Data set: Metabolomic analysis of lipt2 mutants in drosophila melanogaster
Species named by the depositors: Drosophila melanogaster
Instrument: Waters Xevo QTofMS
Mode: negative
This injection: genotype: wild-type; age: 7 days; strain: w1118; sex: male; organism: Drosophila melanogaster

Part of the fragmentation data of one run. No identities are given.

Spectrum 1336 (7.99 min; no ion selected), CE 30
m/z RA
529.958 27.3
217.004 90.9
203.006 36.4
174.990 36.4
172.833 36.4
170.839 36.4
158.989 27.3
156.983 54.5
155.069 27.3
141.015 27.3
112.976 36.4
111.104 18.2
86.060 18.2
59.015 100.0

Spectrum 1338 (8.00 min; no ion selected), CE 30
m/z RA
529.964 29.4
217.008 17.7
174.994 17.7
173.015 35.3
158.992 17.7
141.012 17.7
129.098 29.4
128.036 17.7
118.987 11.8
112.983 29.4
111.081 23.5
102.050 11.8
101.026 11.8
59.014 100.0

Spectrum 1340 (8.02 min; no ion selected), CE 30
m/z RA
585.357 23.4
529.945 23.4
239.074 18.7
217.006 18.7
175.001 17.9
173.023 18.7
156.986 23.4
141.019 14.0
129.095 14.0
112.986 18.7
111.092 14.0
102.967 14.0
86.062 14.0
59.015 100.0

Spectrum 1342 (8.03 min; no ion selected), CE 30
m/z RA
529.952 31.6
217.003 52.6
174.994 57.9
173.010 15.8
170.829 21.1
160.004 15.8
158.938 21.1
156.982 31.6
142.962 21.1
129.093 26.3
111.077 15.8
102.964 21.1
86.072 15.8
59.015 100.0

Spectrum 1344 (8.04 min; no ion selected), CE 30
m/z RA
529.958 35.3
217.006 23.5
202.974 17.7
190.051 17.7
174.993 34.0
170.824 17.7
158.922 17.7
156.986 29.4
129.083 29.4
112.979 51.4
100.040 11.8
99.060 11.8
92.933 11.8
59.015 100.0

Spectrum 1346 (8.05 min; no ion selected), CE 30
m/z RA
585.336 12.5
558.882 12.5
529.946 20.8
506.901 12.5
217.004 41.7
202.979 16.7
190.056 16.7
174.999 16.7
173.008 16.7
156.984 25.0
129.086 16.9
112.986 41.7
61.017 8.3
59.015 100.0

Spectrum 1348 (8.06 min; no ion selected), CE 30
m/z RA
558.927 15.0
535.883 20.1
529.969 15.0
216.992 25.1
203.013 15.0
190.051 15.0
176.936 20.1
173.016 20.1
170.833 15.0
156.986 15.0
127.002 20.1
112.985 29.7
111.078 25.1
59.013 100.0

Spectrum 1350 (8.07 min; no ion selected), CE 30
m/z RA
529.941 31.2
217.001 31.2
190.051 31.2
174.992 43.8
160.964 18.8
158.925 18.8
156.981 25.0
141.010 29.9
112.987 68.8
111.076 18.8
102.966 41.9
78.959 12.5
60.035 12.5
59.013 100.0

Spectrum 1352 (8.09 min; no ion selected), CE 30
m/z RA
529.945 25.0
216.997 30.0
202.988 30.0
173.006 25.0
158.920 20.0
157.069 15.0
156.984 15.0
141.023 25.0
129.091 15.0
126.996 20.0
112.984 21.0
102.956 17.3
101.048 15.0
59.014 100.0

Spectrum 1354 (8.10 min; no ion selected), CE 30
m/z RA
402.994 20.0
309.802 20.0
217.004 73.3
190.056 20.0
158.998 26.7
158.925 20.0
156.992 26.7
126.998 20.0
112.988 26.7
111.082 20.0
102.960 20.0
86.065 20.0
84.046 20.0
59.015 100.0

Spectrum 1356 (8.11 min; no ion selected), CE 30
m/z RA
535.880 16.9
529.946 22.5
217.007 39.4
176.941 28.1
174.983 22.5
157.085 22.5
156.984 22.5
141.006 16.9
127.004 16.9
112.982 32.3
111.082 16.9
72.044 11.3
59.014 100.0
51.719 11.3

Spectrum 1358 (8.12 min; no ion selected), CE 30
m/z RA
535.891 25.0
529.948 25.0
402.989 25.0
217.003 40.0
172.119 15.0
160.979 15.0
158.922 20.0
156.978 55.0
143.968 15.0
114.965 20.0
112.976 20.2
102.959 20.0
92.927 20.0
59.012 100.0

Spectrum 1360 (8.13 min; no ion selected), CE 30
m/z RA
535.888 35.0
406.941 15.0
403.003 30.0
254.997 20.0
217.002 20.0
173.014 30.0
158.923 25.0
156.986 40.0
126.998 25.0
112.990 25.0
111.082 15.0
92.927 20.0
78.957 25.0
59.014 100.0

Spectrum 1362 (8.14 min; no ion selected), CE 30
m/z RA
579.007 20.6
535.898 20.6
529.943 20.6
402.995 56.7
323.023 25.8
217.012 25.4
202.984 20.6
173.011 20.6
157.087 30.9
112.987 25.8
102.962 20.6
99.045 15.5
78.956 20.6
59.013 100.0

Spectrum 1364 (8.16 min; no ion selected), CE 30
m/z RA
579.013 66.7
529.960 36.6
402.980 36.6
217.005 30.5
174.994 29.1
166.972 54.8
158.922 30.5
156.996 36.1
129.972 18.3
126.999 24.4
112.986 18.3
92.934 18.3
78.961 32.4
59.014 100.0

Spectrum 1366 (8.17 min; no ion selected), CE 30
m/z RA
579.054 23.5
529.958 35.3
403.003 52.9
218.003 23.5
217.002 40.8
176.943 23.5
166.982 52.9
158.927 29.4
156.977 23.5
122.984 23.5
112.982 35.3
100.078 23.5
78.959 70.6
59.013 100.0

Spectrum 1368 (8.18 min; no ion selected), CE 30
m/z RA
579.001 40.0
403.004 40.0
217.008 33.3
202.995 26.7
173.012 26.7
166.972 51.5
158.919 31.6
156.988 60.0
129.096 26.7
127.002 26.7
112.994 33.9
111.010 20.0
78.965 33.3
59.017 100.0

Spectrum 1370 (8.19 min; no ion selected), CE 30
m/z RA
579.015 25.0
529.946 33.3
402.992 50.0
384.985 31.2
217.001 32.1
184.978 31.2
173.016 31.2
166.984 62.5
157.078 25.0
156.983 25.0
141.012 31.2
127.001 31.2
78.954 43.8
59.013 100.0

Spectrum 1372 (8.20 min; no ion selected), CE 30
m/z RA
535.865 18.2
217.001 23.3
174.988 18.2
173.024 20.5
166.972 45.5
158.939 18.2
157.082 18.2
156.979 49.3
142.964 18.2
141.016 18.2
127.003 15.0
112.980 18.2
78.961 18.2
59.013 100.0

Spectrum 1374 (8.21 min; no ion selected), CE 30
m/z RA
529.952 46.1
217.008 75.0
202.972 23.1
173.014 38.5
166.972 23.1
158.927 46.1
156.977 38.5
129.095 23.1
112.983 57.2
111.076 23.1
102.956 23.1
78.951 23.1
72.048 23.1
59.019 100.0

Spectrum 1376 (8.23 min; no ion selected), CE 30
m/z RA
529.956 50.0
217.008 21.4
202.986 35.7
176.938 28.6
174.993 21.4
173.023 21.4
158.921 67.8
156.985 42.8
141.013 35.7
127.011 21.4
112.986 50.0
104.957 21.4
78.957 35.7
59.015 100.0

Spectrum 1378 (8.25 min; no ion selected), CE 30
m/z RA
529.945 41.7
384.976 41.7
272.955 33.3
217.003 75.0
202.998 33.3
174.991 33.3
173.010 50.0
158.931 33.5
141.009 48.2
126.999 33.3
119.034 33.3
112.989 25.0
78.955 25.0
59.012 100.0

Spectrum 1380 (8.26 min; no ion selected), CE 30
m/z RA
545.918 15.6
535.885 12.5
529.949 18.8
506.918 15.6
403.018 11.7
384.987 12.5
216.996 18.8
202.996 12.5
173.014 28.1
158.929 12.5
156.983 15.6
111.079 9.4
102.954 9.4
59.014 100.0

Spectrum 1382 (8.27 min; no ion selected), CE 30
m/z RA
529.971 36.9
384.988 32.3
217.001 16.4
215.045 12.3
202.982 20.5
176.936 12.3
174.988 16.4
174.019 12.3
158.919 32.8
156.980 36.2
118.925 12.3
112.981 12.3
102.955 16.4
59.014 100.0

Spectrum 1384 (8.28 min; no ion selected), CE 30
m/z RA
529.935 17.1
217.017 21.4
188.972 21.4
174.982 17.1
173.010 18.5
172.831 16.4
158.925 25.6
157.088 17.1
156.979 29.9
127.002 21.4
112.976 17.1
102.964 12.8
99.041 12.8
59.014 100.0

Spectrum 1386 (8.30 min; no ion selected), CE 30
m/z RA
574.910 20.0
558.885 21.7
535.889 30.0
529.948 25.0
384.984 20.0
217.003 28.7
173.010 30.0
158.928 60.0
156.985 20.0
139.078 15.0
111.087 15.0
102.956 20.0
99.047 20.0
59.015 100.0

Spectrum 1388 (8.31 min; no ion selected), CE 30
m/z RA
574.887 20.0
535.869 25.0
482.988 25.0
406.956 20.0
402.997 20.0
272.955 20.0
217.004 30.0
173.015 20.5
158.988 15.0
158.928 50.0
156.982 15.0
119.033 20.0
102.953 35.0
59.014 100.0

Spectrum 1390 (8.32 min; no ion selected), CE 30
m/z RA
529.944 32.7
520.904 14.0
384.970 18.7
217.008 28.0
176.935 14.0
174.990 18.7
173.017 32.9
170.832 18.7
158.928 65.4
156.976 28.0
142.970 18.7
112.987 25.6
102.963 35.2
59.013 100.0

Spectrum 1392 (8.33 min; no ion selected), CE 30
m/z RA
535.875 37.5
529.941 30.0
384.995 41.6
272.963 24.0
217.004 54.1
202.985 24.0
176.938 24.0
174.986 24.0
173.010 24.0
158.925 75.2
156.987 29.1
127.004 24.0
112.983 24.0
59.014 100.0

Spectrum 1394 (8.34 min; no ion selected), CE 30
m/z RA
535.882 35.0
529.945 20.0
482.945 30.0
423.987 15.0
384.983 60.0
272.953 15.0
216.999 55.0
202.984 15.0
176.944 15.0
174.988 25.0
158.927 95.0
102.955 25.0
78.963 15.0
59.015 100.0
